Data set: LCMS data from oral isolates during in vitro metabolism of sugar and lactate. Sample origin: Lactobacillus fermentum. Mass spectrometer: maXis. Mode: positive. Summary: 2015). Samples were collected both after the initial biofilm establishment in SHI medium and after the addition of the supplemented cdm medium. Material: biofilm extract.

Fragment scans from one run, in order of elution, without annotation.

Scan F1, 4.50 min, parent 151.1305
135.1033 = 999; 134.0955 = 379; 136.1066 = 141; 120.0816 = 135; 132.0042 = 133; 151.1294 = 120; 110.9744 = 69; 135.1351 = 67; 132.0665 = 65; 90.9744 = 60

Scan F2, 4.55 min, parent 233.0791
233.0782 = 999; 128.9833 = 132; 110.9723 = 121; 107.0844 = 117; 129.9480 = 117; 193.0507 = 115; 145.0195 = 113; 191.8580 = 107; 138.9606 = 101; 135.0819 = 92

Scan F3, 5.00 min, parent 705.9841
644.0082 = 999; 645.0189 = 230; 589.9785 = 171; 345.9878 = 141; 618.0422 = 131; 381.0114 = 129; 395.9341 = 127; 483.9024 = 123; 535.4018 = 121; 558.5239 = 115

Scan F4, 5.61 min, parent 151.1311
135.1037 = 999; 134.0960 = 229; 136.1054 = 199; 151.1305 = 182; 120.0792 = 146; 122.0972 = 66; 148.1107 = 56; 119.0748 = 47; 149.1200 = 45; 109.0831 = 41

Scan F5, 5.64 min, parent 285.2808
166.9853 = 999; 167.9937 = 763; 197.9480 = 505; 199.9680 = 483; 241.9701 = 337; 165.9851 = 270; 161.0970 = 266; 162.0482 = 254; 269.1300 = 247; 212.0077 = 243

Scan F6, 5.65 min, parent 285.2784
166.9864 = 999; 167.9900 = 928; 165.9810 = 599; 199.9649 = 470; 115.0513 = 458; 135.0149 = 432; 212.0975 = 425; 161.9140 = 419; 108.0028 = 400; 227.9776 = 400

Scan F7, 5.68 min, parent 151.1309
135.1039 = 999; 134.0961 = 457; 151.1307 = 354; 120.0791 = 177; 136.1073 = 151; 115.0561 = 75; 107.0741 = 59; 134.9438 = 57; 58.9778 = 55; 105.0532 = 52

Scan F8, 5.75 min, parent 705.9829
644.0054 = 999; 495.0687 = 199; 318.0066 = 177; 442.8831 = 158; 514.4734 = 158; 645.0032 = 156; 292.0002 = 149; 239.0038 = 144; 567.1360 = 137; 570.6012 = 134

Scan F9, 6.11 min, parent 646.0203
644.0117 = 999; 583.2106 = 46; 307.0088 = 44; 644.2243 = 44; 471.9160 = 43; 423.0439 = 40; 373.2582 = 40; 341.1147 = 38; 490.9895 = 37; 399.4364 = 36

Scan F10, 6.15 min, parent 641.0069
177.1159 = 999; 549.3337 = 683; 433.0287 = 589; 594.2204 = 589; 615.3583 = 589; 237.1030 = 563; 256.1140 = 529; 309.1712 = 529; 283.1445 = 521; 563.0056 = 521

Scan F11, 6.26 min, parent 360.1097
360.1075 = 999; 220.9712 = 282; 247.9833 = 250; 304.0439 = 240; 177.0013 = 141; 248.9887 = 107; 221.9754 = 78; 187.9608 = 57; 249.9842 = 52; 286.9751 = 51

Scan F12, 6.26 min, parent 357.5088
247.9841 = 999; 220.9694 = 603; 304.0439 = 465; 189.0018 = 194; 248.9884 = 194; 229.9621 = 176; 201.0854 = 174; 337.2808 = 169; 210.0792 = 166; 172.9550 = 161

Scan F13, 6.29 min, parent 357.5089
247.9779 = 999; 304.0461 = 587; 220.9722 = 400; 177.0012 = 323; 321.9688 = 310; 286.1429 = 268; 337.2479 = 255; 288.9169 = 247; 223.1177 = 242; 231.9462 = 234

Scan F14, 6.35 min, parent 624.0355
622.0290 = 999; 540.0053 = 113; 477.9891 = 73; 393.9682 = 67; 331.9523 = 50; 475.9915 = 42; 413.9761 = 40; 558.0161 = 39; 455.9857 = 34; 415.9738 = 34

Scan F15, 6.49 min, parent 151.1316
135.1037 = 999; 134.0959 = 460; 120.0821 = 211; 136.1073 = 208; 151.1301 = 206; 132.0048 = 84; 119.0670 = 45; 107.0764 = 38; 94.0681 = 37; 133.0901 = 37

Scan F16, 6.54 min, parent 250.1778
250.1785 = 999; 168.9350 = 117; 199.0559 = 109; 128.9824 = 107; 217.1151 = 90; 195.9931 = 84; 224.1267 = 82; 149.0618 = 76; 184.9499 = 73; 177.1602 = 67

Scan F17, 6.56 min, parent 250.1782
250.1789 = 999; 248.1602 = 107; 149.0667 = 102; 227.0951 = 99; 229.9170 = 92; 211.0526 = 86; 234.9293 = 84; 170.0101 = 83; 248.1069 = 73; 119.0518 = 68

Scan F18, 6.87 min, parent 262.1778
262.1767 = 999; 101.9410 = 122; 221.1542 = 111; 169.9816 = 109; 179.9686 = 102; 160.9228 = 100; 249.9316 = 97; 218.2015 = 95; 183.0305 = 93; 237.1001 = 93

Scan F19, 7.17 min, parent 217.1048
217.1033 = 999; 206.9670 = 145; 191.1448 = 142; 194.1059 = 140; 183.9768 = 123; 177.0093 = 117; 161.0062 = 115; 176.0045 = 115; 146.9939 = 96; 172.0350 = 96

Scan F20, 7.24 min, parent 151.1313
135.1039 = 999; 134.0956 = 244; 151.1308 = 203; 120.0789 = 129; 136.1076 = 125; 128.9857 = 36; 132.0849 = 33; 91.0523 = 32; 94.0853 = 31; 110.0074 = 28

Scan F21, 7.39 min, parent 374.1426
356.1308 = 999; 374.1436 = 688; 300.0727 = 264; 312.0338 = 218; 357.1323 = 218; 244.0035 = 213; 297.9926 = 175; 248.9480 = 171; 321.1627 = 171; 142.9302 = 168

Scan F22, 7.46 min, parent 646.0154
644.0101 = 999; 581.2394 = 150; 582.2396 = 85; 613.2676 = 49; 462.2018 = 47; 463.2090 = 45; 494.2327 = 40; 495.2370 = 37; 646.0206 = 35; 461.9695 = 34

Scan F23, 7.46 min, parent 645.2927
581.2397 = 999; 613.2690 = 434; 582.2302 = 314; 610.7711 = 160; 583.2321 = 150; 614.2725 = 148; 475.1754 = 141; 296.8357 = 139; 406.1751 = 139; 595.3178 = 139

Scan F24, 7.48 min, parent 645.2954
581.2407 = 999; 582.2386 = 585; 494.2207 = 387; 434.1749 = 338; 602.7413 = 297; 563.2188 = 293; 547.0232 = 288; 576.0004 = 279; 423.9209 = 275; 569.2332 = 275

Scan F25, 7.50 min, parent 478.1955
478.1960 = 999; 343.1225 = 204; 297.1270 = 176; 400.1651 = 149; 362.1431 = 146; 377.9837 = 141; 279.1028 = 139; 450.1989 = 124; 147.0857 = 115; 375.1605 = 112

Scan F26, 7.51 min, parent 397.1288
204.0863 = 999; 205.0880 = 270; 172.1134 = 204; 151.9993 = 130; 351.9401 = 130; 205.9604 = 119; 206.0830 = 104; 285.1308 = 104; 166.1272 = 102; 395.3268 = 102

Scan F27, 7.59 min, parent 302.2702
302.2674 = 999; 276.9401 = 97; 130.9915 = 94; 172.0324 = 90; 247.9721 = 90; 285.2281 = 87; 300.2779 = 87; 243.2469 = 85; 134.0777 = 84; 229.0427 = 79

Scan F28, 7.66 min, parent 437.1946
437.1922 = 999; 394.8519 = 153; 248.9069 = 146; 376.9550 = 146; 391.1157 = 142; 399.2060 = 137; 399.2498 = 137; 358.9790 = 135; 357.9955 = 130; 415.2133 = 130

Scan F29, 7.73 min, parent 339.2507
339.2493 = 999; 337.2658 = 104; 291.1201 = 87; 114.0502 = 77; 135.0024 = 77; 140.9219 = 67; 258.9374 = 67; 247.1267 = 66; 202.8532 = 65; 229.1180 = 64

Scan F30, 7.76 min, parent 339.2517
339.2488 = 999; 337.2693 = 382; 337.1059 = 196; 256.9811 = 161; 278.9441 = 148; 293.9726 = 143; 319.1574 = 138; 214.9300 = 135; 212.1120 = 120; 337.1786 = 120

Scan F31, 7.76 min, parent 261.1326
261.1290 = 999; 222.1809 = 187; 102.9324 = 173; 126.0394 = 135; 193.0148 = 131; 131.0257 = 122; 217.9810 = 106; 228.1069 = 100; 161.0112 = 96; 245.2156 = 96

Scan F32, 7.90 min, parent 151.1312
135.1040 = 999; 151.1306 = 381; 134.0958 = 258; 136.1075 = 222; 120.0812 = 156; 132.0026 = 82; 107.0762 = 53; 133.0886 = 49; 148.1084 = 36; 106.0656 = 35

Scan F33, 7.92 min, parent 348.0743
348.0721 = 999; 228.0841 = 785; 172.1158 = 667; 196.1131 = 235; 116.0531 = 217; 180.1325 = 150; 286.0895 = 143; 230.0826 = 131; 229.0862 = 114; 184.9526 = 109

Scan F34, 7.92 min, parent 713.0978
172.1140 = 999; 388.0135 = 996; 390.0062 = 414; 471.0988 = 224; 116.0519 = 215; 174.1087 = 155; 408.8508 = 139; 644.0016 = 135; 473.0991 = 134; 713.0942 = 128

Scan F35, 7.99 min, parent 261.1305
261.1290 = 999; 203.1383 = 177; 159.9750 = 110; 259.2803 = 105; 160.1261 = 101; 208.1024 = 100; 135.0058 = 98; 139.1087 = 95; 179.8992 = 86; 247.9691 = 86

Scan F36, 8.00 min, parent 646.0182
644.0106 = 999; 437.1969 = 239; 172.1134 = 99; 493.1313 = 91; 598.9412 = 91; 574.8690 = 89; 569.3519 = 88; 441.2137 = 87; 581.2540 = 83; 425.9065 = 81

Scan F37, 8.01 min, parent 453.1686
453.1667 = 999; 298.0384 = 126; 246.9905 = 108; 346.0103 = 97; 367.6548 = 89; 262.0598 = 85; 328.9343 = 84; 238.9517 = 82; 268.2169 = 82; 353.0126 = 82

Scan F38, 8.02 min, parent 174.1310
174.1307 = 999; 135.0009 = 90; 158.1178 = 81; 118.0656 = 73; 149.0594 = 73; 104.0074 = 71; 115.9647 = 67; 133.0588 = 67; 132.0052 = 65; 120.0638 = 64

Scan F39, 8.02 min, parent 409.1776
409.1742 = 999; 254.0603 = 647; 212.0148 = 619; 169.9677 = 352; 179.9643 = 249; 194.0070 = 240; 214.0148 = 208; 236.0505 = 208; 224.0048 = 148; 238.0494 = 148

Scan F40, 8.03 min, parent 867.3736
453.1673 = 999; 454.1696 = 317; 455.1709 = 122; 456.1768 = 36; 108.0092 = 29; 175.0291 = 25; 163.0405 = 24; 462.9632 = 23; 310.0401 = 22; 596.8925 = 22

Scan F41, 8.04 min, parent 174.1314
174.1310 = 999; 118.0694 = 184; 132.0008 = 181; 134.0017 = 144; 132.0835 = 133; 115.9604 = 127; 142.1010 = 123; 165.0107 = 120; 134.0985 = 118; 150.0158 = 107

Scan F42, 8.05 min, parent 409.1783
409.1743 = 999; 214.0147 = 327; 236.0522 = 309; 212.0172 = 276; 254.0642 = 155; 169.9706 = 126; 256.0575 = 117; 255.0627 = 109; 183.9795 = 106; 181.9632 = 93

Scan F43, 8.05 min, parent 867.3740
453.1650 = 999; 454.1644 = 388; 452.9879 = 161; 583.2738 = 128; 779.9189 = 120; 249.0640 = 109; 865.1244 = 109; 453.2336 = 107; 644.0129 = 107; 607.8236 = 105

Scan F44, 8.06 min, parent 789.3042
616.1735 = 999; 617.1758 = 407; 558.1648 = 204; 614.1872 = 91; 615.1835 = 85; 618.1797 = 84; 635.1995 = 78; 437.2011 = 61; 499.9204 = 55; 557.1655 = 53

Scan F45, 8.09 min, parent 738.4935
437.1911 = 999; 438.1961 = 467; 342.0272 = 140; 455.8727 = 140; 658.9776 = 140; 616.1884 = 138; 323.2952 = 135; 439.1717 = 135; 552.3141 = 135; 718.1059 = 124

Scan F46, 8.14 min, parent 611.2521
555.1642 = 999; 557.1597 = 600; 498.1509 = 395; 496.1431 = 363; 302.3125 = 233; 370.1505 = 233; 410.1313 = 229; 361.1277 = 225; 228.0858 = 221; 255.1149 = 221

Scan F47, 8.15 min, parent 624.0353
622.0297 = 999; 540.0031 = 124; 477.9883 = 91; 475.9908 = 68; 455.9855 = 51; 558.0186 = 50; 393.9702 = 49; 413.9791 = 35; 331.9554 = 33; 351.9641 = 30

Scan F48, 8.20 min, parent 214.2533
214.2520 = 999; 100.9931 = 145; 109.0104 = 111; 115.9561 = 111; 136.9365 = 111; 125.9814 = 109; 187.0724 = 105; 197.0840 = 103; 179.0034 = 95; 110.9766 = 87

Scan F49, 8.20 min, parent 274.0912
139.1354 = 999; 140.1398 = 380; 274.0892 = 258; 96.0815 = 200; 195.1053 = 189; 243.0757 = 173; 172.1169 = 159; 173.1148 = 157; 97.0914 = 151; 232.9226 = 139

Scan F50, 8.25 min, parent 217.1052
217.1041 = 999; 97.9897 = 161; 145.1562 = 148; 194.0199 = 133; 132.9257 = 125; 184.9066 = 125; 112.9265 = 114; 137.0110 = 110; 172.9499 = 110; 100.9891 = 106

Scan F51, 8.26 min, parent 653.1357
616.1756 = 999; 557.1569 = 255; 402.0328 = 246; 404.0264 = 220; 614.1778 = 219; 556.1729 = 160; 448.2814 = 109; 322.8910 = 96; 172.1127 = 95; 401.2486 = 95

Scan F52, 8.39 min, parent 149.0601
135.1038 = 999; 134.0954 = 282; 105.0332 = 132; 136.1070 = 125; 120.0807 = 86; 149.0589 = 81; 106.0629 = 47; 122.0962 = 29; 107.0715 = 28; 117.0550 = 21

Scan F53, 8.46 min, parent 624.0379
622.0281 = 999; 540.0038 = 103; 558.0158 = 67; 477.9878 = 51; 331.9518 = 48; 455.9865 = 35; 393.9706 = 29; 289.9413 = 25; 246.9212 = 24; 351.9640 = 24

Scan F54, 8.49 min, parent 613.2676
557.1632 = 999; 558.1677 = 204; 556.1694 = 189; 555.1633 = 180; 498.1506 = 125; 543.1597 = 111; 253.0467 = 91; 568.9480 = 91; 214.9126 = 89; 213.0465 = 87

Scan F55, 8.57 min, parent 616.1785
616.1758 = 999; 557.1614 = 656; 558.1627 = 232; 498.1450 = 154; 614.1813 = 104; 559.1625 = 101; 555.1706 = 87; 558.3221 = 62; 560.1689 = 51; 601.1385 = 44

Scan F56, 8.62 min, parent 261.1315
261.1302 = 999; 128.0606 = 118; 259.1680 = 107; 221.1127 = 98; 103.0516 = 93; 259.2802 = 93; 203.1508 = 86; 228.9704 = 86; 157.9200 = 84; 173.0179 = 84

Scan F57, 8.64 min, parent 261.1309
261.1295 = 999; 203.1368 = 115; 224.9349 = 96; 222.9484 = 86; 256.9844 = 86; 220.9264 = 82; 145.0124 = 77; 200.2003 = 76; 259.1681 = 76; 216.9187 = 70

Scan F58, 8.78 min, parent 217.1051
217.1029 = 999; 144.0649 = 95; 97.9917 = 86; 168.0205 = 82; 193.0011 = 81; 92.0578 = 77; 183.0251 = 66; 184.0929 = 65; 195.0608 = 61; 171.0966 = 59

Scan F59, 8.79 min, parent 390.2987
390.2967 = 999; 388.2870 = 207; 327.9062 = 154; 194.9608 = 131; 314.8876 = 126; 358.0144 = 124; 182.9686 = 117; 252.9264 = 112; 318.0776 = 112; 343.6744 = 110

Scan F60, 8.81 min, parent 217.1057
217.1040 = 999; 168.1160 = 118; 174.0693 = 110; 211.1076 = 88; 151.9723 = 75; 156.8863 = 73; 180.9525 = 69; 157.0808 = 57; 135.0031 = 48; 196.9556 = 46

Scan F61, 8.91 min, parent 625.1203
622.0286 = 999; 623.0342 = 266; 344.0231 = 153; 540.0087 = 141; 346.0200 = 95; 475.9930 = 76; 172.1152 = 64; 415.9713 = 62; 477.9895 = 58; 353.9573 = 53

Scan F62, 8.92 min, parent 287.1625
287.1625 = 999; 222.9545 = 117; 143.9480 = 110; 254.0546 = 104; 234.9599 = 99; 156.9462 = 93; 166.9774 = 93; 136.9249 = 88; 243.1043 = 88; 150.9729 = 85

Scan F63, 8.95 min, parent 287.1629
287.1630 = 999; 253.1259 = 194; 270.9387 = 168; 249.9443 = 147; 149.0521 = 143; 101.9454 = 132; 157.1008 = 126; 180.9097 = 121; 185.0961 = 121; 259.9344 = 121

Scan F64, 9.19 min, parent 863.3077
622.0285 = 999; 242.2837 = 530; 623.0295 = 250; 243.2855 = 109; 624.0356 = 61; 107.9615 = 58; 758.8755 = 54; 557.9955 = 49; 766.7743 = 49; 810.3961 = 49

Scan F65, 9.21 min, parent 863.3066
622.0275 = 999; 242.2838 = 405; 623.0270 = 151; 243.2870 = 54; 477.9961 = 49; 124.9048 = 34; 228.9463 = 34; 624.0356 = 33; 422.0380 = 32; 322.0404 = 30

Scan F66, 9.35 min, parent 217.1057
217.1045 = 999; 195.0831 = 90; 131.1647 = 81; 134.9664 = 75; 137.9258 = 63; 98.9594 = 61; 151.9404 = 61; 157.0584 = 59; 139.0453 = 57; 202.9525 = 54

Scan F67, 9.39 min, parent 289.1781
289.1779 = 999; 269.2217 = 210; 208.9474 = 147; 130.9370 = 142; 179.0035 = 124; 259.0849 = 120; 114.9170 = 116; 220.9324 = 107; 186.0505 = 105; 215.1783 = 105

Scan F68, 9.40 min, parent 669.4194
669.4143 = 999; 630.1936 = 199; 360.7499 = 153; 572.9620 = 122; 631.1857 = 122; 401.2369 = 118; 434.2063 = 118; 631.7188 = 116; 570.0027 = 110; 345.8068 = 108

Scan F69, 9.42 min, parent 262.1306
172.1139 = 999; 262.1310 = 605; 116.0537 = 179; 173.1146 = 131; 205.1986 = 91; 174.1100 = 81; 203.1459 = 81; 128.9699 = 76; 202.1311 = 76; 198.9128 = 73

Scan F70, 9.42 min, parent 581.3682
581.3635 = 999; 309.1800 = 151; 164.1044 = 141; 231.0925 = 139; 262.9529 = 135; 559.9787 = 135; 227.1102 = 127; 244.1201 = 117; 434.9489 = 117; 312.3220 = 109

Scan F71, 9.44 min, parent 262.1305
262.1293 = 999; 172.1160 = 914; 116.0544 = 293; 174.1113 = 191; 96.9229 = 157; 203.1454 = 154; 221.1572 = 149; 135.0821 = 147; 201.8568 = 144; 217.9195 = 144

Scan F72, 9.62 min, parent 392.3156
392.3105 = 999; 336.9412 = 185; 295.1853 = 180; 252.0567 = 173; 348.0084 = 155; 368.9111 = 155; 367.2005 = 150; 349.1714 = 145; 204.9277 = 143; 336.9083 = 143

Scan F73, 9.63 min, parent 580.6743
580.6663 = 999; 578.6731 = 351; 578.6204 = 282; 270.1398 = 248; 191.1090 = 239; 451.2291 = 223; 122.0607 = 217; 155.1015 = 214; 102.0680 = 208; 209.0795 = 205

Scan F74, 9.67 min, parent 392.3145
392.3122 = 999; 349.0081 = 160; 124.0700 = 124; 214.9215 = 114; 105.0329 = 112; 117.0151 = 110; 149.0231 = 107; 174.1062 = 107; 307.9272 = 103; 274.1324 = 102

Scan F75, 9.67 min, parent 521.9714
521.9681 = 999; 144.0722 = 168; 131.0691 = 155; 492.5969 = 155; 133.0866 = 145; 287.1779 = 145; 164.1121 = 142; 514.9432 = 140; 181.0624 = 138; 172.1187 = 134

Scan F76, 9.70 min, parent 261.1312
261.1289 = 999; 259.2783 = 120; 134.9433 = 108; 179.0088 = 87; 140.9125 = 84; 206.9155 = 83; 165.9657 = 78; 237.9560 = 78; 181.9955 = 70; 203.1378 = 69

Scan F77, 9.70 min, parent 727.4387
727.4327 = 999; 388.2789 = 412; 365.1329 = 200; 221.1441 = 151; 323.2846 = 135; 617.3750 = 131; 680.8542 = 131; 610.7320 = 127; 661.9036 = 125; 124.0854 = 121

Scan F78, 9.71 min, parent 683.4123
683.4089 = 999; 365.1363 = 426; 366.1406 = 309; 397.2523 = 140; 265.1611 = 129; 276.0237 = 119; 659.0317 = 119; 681.8932 = 113; 646.3132 = 110; 533.7274 = 106

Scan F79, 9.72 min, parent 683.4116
683.4075 = 999; 365.1320 = 434; 341.2039 = 237; 644.2104 = 120; 280.1890 = 118; 642.9835 = 115; 639.8775 = 113; 102.0661 = 112; 394.3263 = 110; 300.9649 = 106

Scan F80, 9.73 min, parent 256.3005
256.2998 = 999; 217.0069 = 71; 236.0718 = 69; 207.9246 = 65; 220.9088 = 63; 250.9366 = 61; 169.9766 = 59; 214.1782 = 55; 141.0686 = 54; 179.0781 = 50

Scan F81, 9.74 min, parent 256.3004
256.2990 = 999; 232.9843 = 75; 115.9562 = 69; 119.0932 = 60; 176.9326 = 58; 212.1702 = 55; 214.2189 = 55; 221.9630 = 54; 249.9758 = 51; 196.9752 = 40

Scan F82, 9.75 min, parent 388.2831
388.2832 = 999; 325.9165 = 161; 157.8826 = 143; 149.0254 = 129; 322.9842 = 125; 184.8850 = 121; 257.0707 = 119; 296.9731 = 117; 348.9597 = 117; 295.1923 = 107

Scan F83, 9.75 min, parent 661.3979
661.3947 = 999; 362.9122 = 563; 363.9145 = 220; 341.2096 = 203; 380.9230 = 170; 364.9091 = 151; 382.9203 = 100; 365.1342 = 86; 265.1683 = 83; 342.2041 = 75

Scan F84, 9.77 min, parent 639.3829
639.3771 = 999; 341.2083 = 589; 337.2770 = 276; 342.2169 = 213; 465.0674 = 162; 563.8613 = 151; 322.9662 = 139; 338.9402 = 139; 389.8456 = 139; 595.8765 = 139

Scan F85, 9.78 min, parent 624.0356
622.0289 = 999; 322.9745 = 287; 540.0030 = 137; 558.0139 = 59; 413.9773 = 47; 327.2332 = 46; 393.9704 = 46; 323.9767 = 45; 477.9920 = 43; 415.9729 = 40

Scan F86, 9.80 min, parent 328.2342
328.2318 = 999; 311.3171 = 256; 326.2257 = 241; 133.0933 = 238; 286.3036 = 234; 266.2812 = 208; 260.9560 = 204; 121.0099 = 193; 240.1963 = 193; 267.1750 = 189

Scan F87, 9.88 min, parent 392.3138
392.3113 = 999; 390.3004 = 223; 174.9528 = 90; 338.0092 = 89; 328.9539 = 85; 315.9307 = 84; 367.0142 = 80; 234.9265 = 79; 227.9900 = 75; 352.0188 = 70

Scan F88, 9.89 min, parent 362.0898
362.0865 = 999; 156.9916 = 452; 301.1449 = 388; 172.1141 = 213; 116.0508 = 201; 157.0236 = 141; 228.0840 = 135; 111.0061 = 131; 135.0059 = 131; 171.9491 = 131

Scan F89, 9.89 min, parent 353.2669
353.2650 = 999; 335.2912 = 137; 336.3354 = 129; 220.9621 = 128; 331.3045 = 98; 351.1941 = 94; 351.2911 = 92; 303.1925 = 89; 101.0613 = 87; 123.1208 = 87

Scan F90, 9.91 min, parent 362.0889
362.0859 = 999; 228.0837 = 236; 172.1124 = 195; 233.1243 = 133; 233.9881 = 127; 116.0529 = 123; 190.1339 = 123; 173.0235 = 121; 249.8282 = 117; 288.9244 = 113

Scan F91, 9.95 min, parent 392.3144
392.3109 = 999; 355.9466 = 81; 331.1580 = 73; 233.0633 = 72; 371.9451 = 70; 281.9473 = 69; 313.3888 = 67; 201.8767 = 63; 211.1106 = 59; 266.1674 = 59

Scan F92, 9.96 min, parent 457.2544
457.2534 = 999; 285.1361 = 338; 236.1591 = 268; 286.1317 = 222; 221.1690 = 156; 416.1917 = 124; 289.7095 = 121; 412.3879 = 121; 378.8163 = 118; 173.0704 = 116

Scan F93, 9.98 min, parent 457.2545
457.2529 = 999; 285.1338 = 411; 178.1198 = 308; 221.1751 = 289; 236.1616 = 225; 192.1371 = 199; 164.1002 = 171; 286.1378 = 167; 165.1074 = 133; 122.0563 = 130

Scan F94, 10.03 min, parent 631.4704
327.2281 = 999; 328.2325 = 306; 631.4694 = 136; 329.2369 = 39; 345.2298 = 26; 613.9285 = 26; 247.2115 = 23; 325.2086 = 21; 498.1606 = 21; 524.4531 = 21

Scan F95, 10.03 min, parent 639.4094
639.4063 = 999; 327.2323 = 118; 328.2376 = 72; 543.2041 = 48; 366.8960 = 46; 538.8896 = 44; 199.0926 = 43; 560.8695 = 43; 432.8929 = 41; 135.0105 = 41

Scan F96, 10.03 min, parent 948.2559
327.2289 = 999; 328.2318 = 310; 325.2051 = 170; 329.2414 = 81; 679.4791 = 78; 797.0423 = 78; 345.2199 = 76; 331.2523 = 67; 857.8119 = 63; 643.9971 = 60

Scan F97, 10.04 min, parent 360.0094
358.3668 = 999; 230.9414 = 170; 320.0937 = 144; 342.3700 = 144; 265.1263 = 133; 327.8814 = 133; 256.9879 = 128; 294.9600 = 128; 220.9562 = 123; 291.2325 = 112

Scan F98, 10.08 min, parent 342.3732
342.3704 = 999; 172.1631 = 148; 156.1818 = 136; 278.0477 = 124; 319.9334 = 122; 230.2514 = 116; 290.9405 = 114; 287.9068 = 112; 298.9366 = 106; 316.8935 = 106

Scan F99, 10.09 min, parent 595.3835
595.3817 = 999; 509.2733 = 38; 492.8820 = 29; 171.0655 = 27; 479.7921 = 26; 259.1202 = 25; 331.1706 = 25; 547.9595 = 24; 580.3363 = 24; 234.1401 = 23

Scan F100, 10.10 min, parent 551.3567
551.3551 = 999; 465.2434 = 105; 215.0820 = 42; 244.9386 = 42; 372.9360 = 40; 277.1325 = 38; 375.9167 = 38; 416.6750 = 37; 206.1062 = 36; 505.0290 = 36

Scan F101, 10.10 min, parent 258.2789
258.2794 = 999; 202.9640 = 458; 236.0809 = 452; 183.9850 = 420; 198.9381 = 369; 158.9046 = 356; 177.0836 = 356; 225.1202 = 356; 215.2017 = 350; 149.0473 = 331

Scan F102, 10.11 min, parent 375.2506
375.2491 = 999; 171.0733 = 131; 248.8664 = 123; 309.0493 = 123; 366.2672 = 112; 353.1959 = 101; 297.2716 = 100; 158.0277 = 98; 326.9774 = 96; 251.9085 = 94

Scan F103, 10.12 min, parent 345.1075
345.1064 = 999; 156.1374 = 257; 157.1415 = 130; 343.2165 = 130; 193.9230 = 93; 105.0309 = 88; 135.9393 = 80; 176.9962 = 80; 261.1006 = 76; 163.0708 = 75

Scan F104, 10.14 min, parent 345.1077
345.1055 = 999; 156.1366 = 219; 343.2206 = 57; 330.0001 = 45; 105.0324 = 41; 174.1902 = 40; 286.3090 = 35; 323.0093 = 35; 265.1003 = 34; 163.0736 = 32

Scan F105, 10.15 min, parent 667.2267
345.1054 = 999; 347.1036 = 157; 343.2261 = 147; 346.1116 = 121; 607.0001 = 113; 280.0824 = 95; 647.8829 = 92; 344.2263 = 90; 650.9513 = 90; 347.2147 = 89

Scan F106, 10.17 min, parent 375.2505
375.2474 = 999; 172.8872 = 121; 160.9785 = 109; 315.9341 = 100; 314.2208 = 97; 242.8717 = 95; 318.8842 = 95; 225.9691 = 93; 336.1493 = 88; 300.0644 = 83

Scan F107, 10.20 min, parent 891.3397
622.0287 = 999; 270.3136 = 559; 271.3193 = 135; 623.0280 = 127; 624.0242 = 61; 272.3191 = 42; 541.0261 = 38; 476.0054 = 33; 269.8099 = 31; 618.8349 = 30

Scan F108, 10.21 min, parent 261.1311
261.1303 = 999; 259.2766 = 109; 236.9441 = 65; 203.1427 = 64; 201.0745 = 63; 258.2752 = 62; 180.9527 = 61; 204.1737 = 61; 243.2069 = 59; 259.1684 = 58

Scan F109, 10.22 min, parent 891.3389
622.0303 = 999; 270.3142 = 709; 623.0285 = 315; 271.3193 = 136; 624.0399 = 59; 272.3245 = 49; 648.8307 = 44; 643.9951 = 39; 147.0086 = 38; 540.0031 = 38

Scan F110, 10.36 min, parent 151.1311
135.1037 = 999; 134.0957 = 304; 151.1301 = 185; 136.1064 = 140; 120.0802 = 99; 106.0650 = 19; 137.1123 = 17; 122.0964 = 14; 149.1189 = 13; 97.9937 = 12

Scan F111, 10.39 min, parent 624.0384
622.0281 = 999; 540.0052 = 127; 477.9855 = 62; 475.9960 = 61; 558.0168 = 59; 413.9776 = 49; 624.0302 = 49; 393.9676 = 47; 351.9587 = 31; 455.9826 = 30

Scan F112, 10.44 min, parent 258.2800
258.2791 = 999; 219.1081 = 320; 235.1370 = 218; 255.1280 = 203; 217.9666 = 189; 237.9100 = 189; 113.9696 = 167; 174.0957 = 167; 183.1034 = 142; 174.9949 = 109

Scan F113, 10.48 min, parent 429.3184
429.3171 = 999; 421.1313 = 92; 426.8150 = 91; 261.0878 = 85; 263.9189 = 83; 407.2151 = 82; 241.9298 = 80; 293.1887 = 80; 364.2779 = 76; 136.9180 = 71

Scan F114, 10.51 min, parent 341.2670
341.2636 = 999; 301.8804 = 91; 339.2505 = 89; 319.1187 = 88; 301.1409 = 81; 338.9317 = 72; 232.8992 = 70; 233.8904 = 70; 336.8611 = 65; 339.1882 = 64

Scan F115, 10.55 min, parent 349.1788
349.1803 = 999; 218.9167 = 140; 107.9617 = 111; 224.1926 = 101; 157.1010 = 95; 259.9347 = 91; 136.0253 = 89; 267.8944 = 89; 180.9955 = 85; 333.2963 = 85

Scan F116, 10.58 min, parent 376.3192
376.3184 = 999; 200.9418 = 97; 313.1000 = 94; 346.1438 = 93; 367.6702 = 91; 267.2205 = 84; 330.9770 = 83; 337.1790 = 83; 310.1523 = 78; 172.1083 = 76

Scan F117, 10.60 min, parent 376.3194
376.3170 = 999; 316.8971 = 165; 311.1662 = 159; 346.8440 = 133; 272.9837 = 112; 287.1206 = 112; 334.9791 = 110; 335.1904 = 110; 260.2043 = 102; 283.9627 = 100

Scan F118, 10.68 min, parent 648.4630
349.1786 = 999; 322.2693 = 586; 348.2874 = 287; 350.1796 = 257; 351.2651 = 164; 348.1834 = 125; 277.2056 = 123; 349.2901 = 123; 556.8377 = 123; 481.1578 = 119
